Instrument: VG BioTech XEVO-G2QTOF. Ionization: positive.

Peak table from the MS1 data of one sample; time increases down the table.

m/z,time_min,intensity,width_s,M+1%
210.934,13.26,1.3e2,11,-
112.955,13.28,2.2e2,14,-
154.963,13.29,1.9e2,11,-
304.888,13.29,1.7e2,9,-
347.873,13.29,1.3e2,8,-
172.955,13.29,2.2e2,7,-
145.949,13.29,1.4e2,6,-
125.964,13.29,1.3e2,2,-
142.990,13.29,1.3e2,7,-
180.983,13.30,1.2e2,6,-
236.941,13.31,2.0e2,6,-
107.950,13.31,1.5e2,9,-
130.004,13.31,1.4e2,4,-
182.962,13.32,3.5e2,9,-
114.974,13.32,2.0e2,7,-
155.971,13.32,1.4e2,5,-
199.986,13.33,2.5e2,5,-
200.973,13.33,1.6e2,7,-
303.880,13.33,1.2e2,10,-
188.954,13.34,1.3e2,8,-
186.982,13.35,3.5e2,20,-
176.967,13.36,1.3e2,6,-
97.968,13.39,4.2e2,19,-
145.929,13.39,3.4e2,13,-
140.998,13.40,2.0e2,3,-
102.014,13.41,1.8e2,5,-
126.972,13.42,1.6e2,8,-
202.947,13.42,1.4e2,6,-
258.884,13.44,3.0e2,3,-
114.970,13.44,1.4e2,5,-
208.943,13.44,1.4e2,10,-
131.972,13.44,1.3e2,3,-
304.890,13.46,1.4e2,12,-
202.953,13.46,1.3e2,3,-
102.014,13.47,2.1e2,3,-
96.957,13.47,1.3e2,5,-
133.948,13.48,1.2e2,3,-
236.937,13.48,1.3e2,4,-
89.939,13.49,1.5e2,6,-
145.955,13.52,2.9e2,15,-
193.924,13.52,2.0e2,5,-
183.984,13.52,1.5e2,8,-
172.957,13.52,1.2e2,5,-
140.992,13.54,1.3e2,8,-
154.993,13.54,2.0e2,6,-
246.856,13.54,1.6e2,6,-
164.947,13.55,2.0e2,6,-
154.966,13.56,2.2e2,8,-
275.889,13.57,2.3e2,6,29
149.931,13.57,1.6e2,6,-
131.973,13.57,1.6e2,2,-
193.932,13.57,1.3e2,4,-
187.963,13.58,2.3e2,8,-
171.990,13.58,2.2e2,7,-
125.962,13.58,1.3e2,12,-
128.969,13.58,2.0e2,3,-
161.969,13.59,2.4e2,5,-
100.931,13.59,1.9e2,8,-
130.007,13.59,1.8e2,4,-
263.865,13.59,1.6e2,4,-
303.884,13.59,1.3e2,3,-
171.997,13.60,1.3e2,3,-
145.930,13.60,4.3e2,23,-
136.949,13.60,2.6e2,6,-
161.964,13.64,2.3e2,8,-
131.970,13.64,1.4e2,6,-
89.941,13.64,1.2e2,5,-
110.020,13.66,1.7e2,5,-
199.991,13.66,1.5e2,3,-
114.968,13.66,1.2e2,5,-
258.882,13.67,2.4e2,9,-
140.992,13.67,1.3e2,5,-
107.950,13.69,3.8e2,15,-
258.888,13.70,3.2e2,8,-
235.870,13.70,1.9e2,4,-
202.949,13.70,1.4e2,5,-
182.957,13.71,1.4e2,6,-
131.931,13.72,1.2e2,9,-
202.953,13.73,1.8e2,3,-
246.860,13.73,1.3e2,3,-
161.973,13.74,1.9e2,12,-
287.884,13.74,1.2e2,2,-
184.985,13.74,3.3e2,17,-
156.966,13.75,2.0e2,8,-
172.976,13.75,1.7e2,9,-
169.980,13.75,1.2e2,1,-
147.930,13.75,1.2e2,4,-
117.934,13.76,4.4e2,21,-
140.997,13.76,2.7e2,2,-
184.988,13.77,2.8e2,7,-
161.968,13.77,2.5e2,6,-
182.962,13.77,2.1e2,8,-
160.966,13.77,1.6e2,3,-
280.869,13.77,1.3e2,4,-
148.979,13.78,1.2e2,4,-
145.957,13.81,1.8e2,6,-
133.948,13.81,1.3e2,12,-
235.872,13.81,1.2e2,8,-
114.963,13.81,1.2e2,4,-
187.964,13.82,1.8e2,6,-
158.006,13.83,2.4e2,4,-
147.932,13.84,1.4e2,4,-
164.942,13.85,2.0e2,4,-
116.948,13.85,1.4e2,4,-
187.959,13.85,2.5e2,4,-
96.962,13.85,1.8e2,10,-
202.951,13.86,1.2e2,4,-
156.963,13.87,2.9e2,3,-
145.957,13.87,2.5e2,3,-
100.932,13.87,2.9e2,2,-
172.974,13.89,1.2e2,3,-
182.965,13.90,2.7e2,4,-
241.888,13.90,1.3e2,7,-
130.006,13.90,1.7e2,7,-
147.928,13.91,1.3e2,6,-
131.929,13.92,1.5e2,14,-
193.925,13.95,1.4e2,6,-
154.964,13.95,1.2e2,4,-
133.949,13.97,1.4e2,8,-
95.973,13.97,1.3e2,4,-
164.948,13.97,4.0e2,16,-
258.882,13.97,1.9e2,5,-
184.959,13.98,1.4e2,7,-
140.996,13.99,1.8e2,2,-
145.953,13.99,2.1e2,4,-
171.993,13.99,1.4e2,8,-
97.969,14.01,3.3e2,5,-
136.946,14.01,2.1e2,6,-
145.926,14.01,2.1e2,3,-
187.958,14.01,1.7e2,2,-
241.882,14.02,1.8e2,4,-
136.955,14.03,3.0e2,4,-
156.966,14.03,2.0e2,3,-
246.870,14.03,1.3e2,3,-
139.959,14.04,2.9e2,3,-
96.959,14.06,1.4e2,8,-
114.968,14.06,1.5e2,5,-
154.970,14.06,1.3e2,5,-
186.982,14.07,1.6e2,5,-
153.127,14.07,1.5e2,5,-
146.935,14.11,4.3e2,9,-
182.962,14.11,1.9e2,21,-
187.966,14.11,1.9e2,8,-
235.870,14.12,1.6e2,3,-
258.888,14.13,1.9e2,7,-
100.930,14.13,1.3e2,6,-
96.961,14.14,1.9e2,4,-
187.960,14.14,1.6e2,8,-
100.934,14.15,1.6e2,2,-
183.989,14.15,1.4e2,2,-
97.970,14.15,2.9e2,2,-
139.963,14.16,3.9e2,14,-
107.954,14.16,2.6e2,2,-
142.957,14.16,2.6e2,4,-
161.967,14.17,2.8e2,3,-
184.968,14.17,1.3e2,2,-
202.949,14.18,1.3e2,2,-
114.971,14.18,1.2e2,5,-
184.988,14.18,2.5e2,6,-
186.985,14.18,1.2e2,5,-
149.933,14.18,1.2e2,2,-
258.886,14.19,2.8e2,5,-
89.941,14.19,1.6e2,7,-
140.996,14.19,1.3e2,9,-
130.008,14.20,1.7e2,8,-
160.968,14.20,1.2e2,4,-
169.975,14.21,2.1e2,6,-
223.061,14.21,1.3e2,3,-
116.947,14.21,1.3e2,4,-
106.993,14.21,1.3e2,2,-
107.946,14.21,1.7e2,5,-
147.931,14.22,1.4e2,5,-
154.969,14.24,1.5e2,5,-
186.981,14.25,2.3e2,4,-
184.959,14.25,1.5e2,3,-
100.931,14.26,1.2e2,2,-
133.949,14.27,1.3e2,4,-
258.882,14.28,1.6e2,5,-
149.930,14.28,1.3e2,10,-
163.964,14.28,1.3e2,4,-
241.885,14.29,1.6e2,3,-
137.965,14.29,1.3e2,4,-
97.966,14.30,1.8e2,3,-
161.969,14.31,1.5e2,4,-
199.992,14.31,1.5e2,2,-
116.948,14.31,1.3e2,2,-
147.936,14.31,1.4e2,2,-
142.966,14.32,2.3e2,3,-
96.963,14.32,1.7e2,4,-
154.967,14.32,1.4e2,5,-
112.959,14.32,1.2e2,2,-
258.888,14.33,1.9e2,6,-
158.000,14.33,1.7e2,3,-
131.929,14.33,1.3e2,2,-
128.971,14.35,1.7e2,7,-
202.950,14.35,1.3e2,4,-
107.950,14.35,3.8e2,8,-
187.964,14.35,2.8e2,5,-
136.948,14.35,1.5e2,5,-
139.961,14.36,3.3e2,6,-
